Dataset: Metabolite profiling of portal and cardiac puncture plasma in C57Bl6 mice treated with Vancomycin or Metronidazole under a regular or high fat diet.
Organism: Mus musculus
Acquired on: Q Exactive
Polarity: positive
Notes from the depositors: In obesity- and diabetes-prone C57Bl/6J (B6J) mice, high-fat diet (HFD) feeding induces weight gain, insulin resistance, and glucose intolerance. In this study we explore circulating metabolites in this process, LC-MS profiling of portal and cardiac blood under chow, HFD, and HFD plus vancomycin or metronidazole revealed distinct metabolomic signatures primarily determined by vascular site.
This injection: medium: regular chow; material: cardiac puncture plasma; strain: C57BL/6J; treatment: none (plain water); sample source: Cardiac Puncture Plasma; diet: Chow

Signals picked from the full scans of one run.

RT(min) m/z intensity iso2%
6.18 127.072 3.2e5 -
6.18 364.119 2.8e5 -
6.19 232.062 1.2e6 -
6.19 253.116 1.1e6 -
6.19 277.087 9.1e5 -
6.19 365.103 8.5e5 -
6.19 189.122 5.1e5 -
6.19 474.202 4.6e5 -
6.19 77.037 3.3e5 -
6.19 255.078 2.9e5 -
6.19 354.135 6.1e5 -
6.19 248.073 4.1e5 -
6.20 543.236 2.5e6 -
6.20 343.121 1.1e6 -
6.20 123.060 8.7e5 -
6.20 369.381 7.9e5 -
6.20 78.045 6.4e5 -
6.21 204.004 2.2e6 -
6.21 204.124 1.5e6 -
6.21 204.084 1.4e6 -
6.21 77.037 1.1e6 -
6.21 105.064 8.1e5 -
6.21 418.131 1.2e6 -
6.21 131.059 9.0e5 -
6.22 230.043 1.4e6 -
6.22 144.080 1.3e6 -
6.23 118.064 1.8e6 -
6.23 77.037 1.7e6 -
6.23 640.551 1.5e6 -
6.23 160.134 1.5e6 -
6.23 640.535 1.6e6 -
6.23 188.021 9.8e5 -
6.23 107.048 7.6e5 -
6.23 102.045 6.5e5 -
6.24 78.045 1.9e6 -
6.24 208.042 1.3e6 -
6.24 91.053 9.4e5 -
6.24 533.505 7.8e5 -
6.24 332.060 1.7e6 -
6.24 160.075 5.8e5 -
6.25 105.064 2.2e6 -
6.25 160.133 1.8e6 -
6.25 408.465 8.8e5 -
6.25 265.080 2.1e6 -
6.26 127.019 1.3e6 -
6.26 246.071 9.7e5 -
6.27 158.026 1.2e6 -
6.27 354.135 9.4e5 -
6.27 213.059 1.9e6 -
6.27 773.069 8.4e5 -
6.28 376.048 1.8e6 -
6.28 398.030 1.7e6 -
6.29 127.021 1.8e6 -
6.29 626.075 1.7e6 -
6.29 128.025 1.4e6 -
6.29 523.045 1.1e6 -
6.29 81.017 8.8e5 -
6.29 196.033 7.4e5 -
6.29 143.048 6.0e5 -
6.29 528.295 4.3e5 -
6.29 167.047 2.3e6 -
6.29 108.011 2.1e6 -
6.29 146.979 7.5e5 -
6.29 466.326 3.6e5 -
6.29 278.209 3.1e5 -
6.29 378.044 2.9e5 -
6.29 130.158 7.3e5 -
6.29 136.083 5.9e5 -
6.29 235.070 3.9e5 -
6.30 273.017 5.5e5 -
6.30 319.109 3.2e5 -
6.30 114.091 2.8e5 -
6.30 139.122 2.5e5 -
6.30 219.075 1.5e6 -
6.30 112.050 3.6e5 -
6.30 333.124 3.6e5 -
6.30 129.020 2.9e5 -
6.30 237.085 2.6e5 -
6.30 160.136 1.9e5 -
6.31 152.106 2.4e6 -
6.31 239.147 4.6e5 -
6.31 83.060 4.3e5 -
6.31 300.199 2.8e5 -
6.31 467.294 1.6e5 -
6.31 168.122 1.6e5 -
6.31 391.281 2.5e5 -
6.31 87.055 2.4e5 -
6.31 80.020 1.8e5 -
6.32 140.999 3.6e5 -
6.32 278.123 1.8e5 -
6.32 169.985 7.8e5 -
6.32 286.272 5.2e5 -
6.33 195.122 1.0e6 -
6.33 524.272 2.7e5 -
6.33 257.093 3.3e5 -
6.33 123.091 2.0e5 -
6.33 130.060 1.6e5 -
6.34 451.087 2.3e5 -
6.34 199.041 1.9e5 -
6.34 256.174 1.9e5 -
6.34 223.987 1.7e5 -
6.34 476.303 1.2e6 5
6.34 173.164 6.2e5 -
6.34 438.295 4.7e5 -
6.34 132.101 4.0e5 -
6.34 143.081 3.0e5 -
6.34 220.107 2.7e5 -
6.34 240.179 2.2e5 -
6.34 141.065 2.1e5 -
6.34 457.310 2.0e5 -
6.34 142.158 1.7e5 -
6.35 327.065 1.0e6 -
6.35 111.091 1.6e5 -
6.36 423.268 6.5e5 -
6.36 151.096 5.5e5 -
6.36 184.984 2.6e5 -
6.36 366.099 2.5e5 -
6.36 139.122 2.1e5 -
6.36 162.075 1.8e5 -
6.36 508.336 1.8e5 -
6.36 126.054 1.7e5 -
6.36 217.103 2.7e5 -
6.37 183.068 1.4e6 -
6.37 190.085 1.8e5 -
6.37 102.127 1.0e6 -
6.37 548.272 3.8e5 -
6.37 255.078 2.5e5 -
6.37 528.295 2.3e5 -
6.38 191.080 1.2e6 -
6.38 207.111 7.6e5 -
6.38 173.070 3.9e5 -
6.38 496.337 1.7e5 -
6.38 204.057 4.8e5 -
6.38 122.096 3.2e5 -
6.38 579.190 2.9e5 -
6.38 359.161 2.9e5 -
6.38 561.327 3.8e5 -
6.38 110.019 2.3e5 -
6.38 192.088 1.9e5 -
6.39 281.111 2.6e6 -
6.39 504.304 7.2e5 -
6.39 565.279 5.4e5 -
6.39 176.070 2.0e5 -
6.39 161.072 1.6e5 -
6.40 502.290 2.5e6 -
6.40 104.061 5.0e5 -
6.40 138.091 3.8e5 -
6.40 604.141 1.6e6 29
6.40 235.070 2.3e5 -
6.41 226.052 2.2e6 -
6.41 425.078 1.7e6 11
6.41 560.324 1.4e6 -
6.41 102.127 9.5e5 -
6.41 121.064 6.2e5 -
6.41 626.122 4.9e5 -
6.41 186.029 4.8e5 -
6.41 121.087 2.5e5 -
6.41 524.272 2.4e5 -
6.41 505.307 2.0e5 -
6.41 103.053 2.0e5 -
6.41 447.060 1.8e5 -
6.41 338.023 2.7e5 -
6.41 316.209 1.8e5 -
6.42 246.015 1.1e6 -
6.42 193.096 9.3e5 -
6.42 308.192 2.2e5 -
6.42 258.190 1.7e5 -
6.42 220.062 1.7e5 -
6.42 128.081 1.6e5 -
6.42 512.464 2.4e5 -
6.42 768.546 2.3e5 -
6.42 261.129 1.8e5 -
6.43 205.096 6.7e5 -
6.43 468.306 3.2e5 -
6.43 189.101 1.8e5 -
6.43 244.225 3.1e5 -
6.44 264.050 5.4e5 -
6.44 171.185 3.1e5 -
6.44 272.231 2.5e5 -
6.44 277.174 2.4e5 -
6.45 500.273 6.2e5 -
6.45 184.063 1.9e5 -
6.45 124.086 4.8e5 -
6.45 315.135 3.8e5 -
6.46 385.376 4.0e5 -
6.46 100.075 1.9e5 -
6.46 285.288 1.9e5 -
6.46 436.278 1.8e5 -
6.47 443.295 1.6e6 -
6.47 476.272 1.2e6 -
6.47 762.459 5.7e5 -
6.47 198.184 5.0e5 -
6.47 441.279 3.8e5 -
6.47 220.135 2.7e5 -
6.47 468.342 2.0e5 -
6.47 120.080 1.2e6 -
6.47 617.349 3.4e5 -
6.48 639.331 5.5e5 -
6.48 77.293 2.5e5 -
6.48 264.194 2.3e5 -
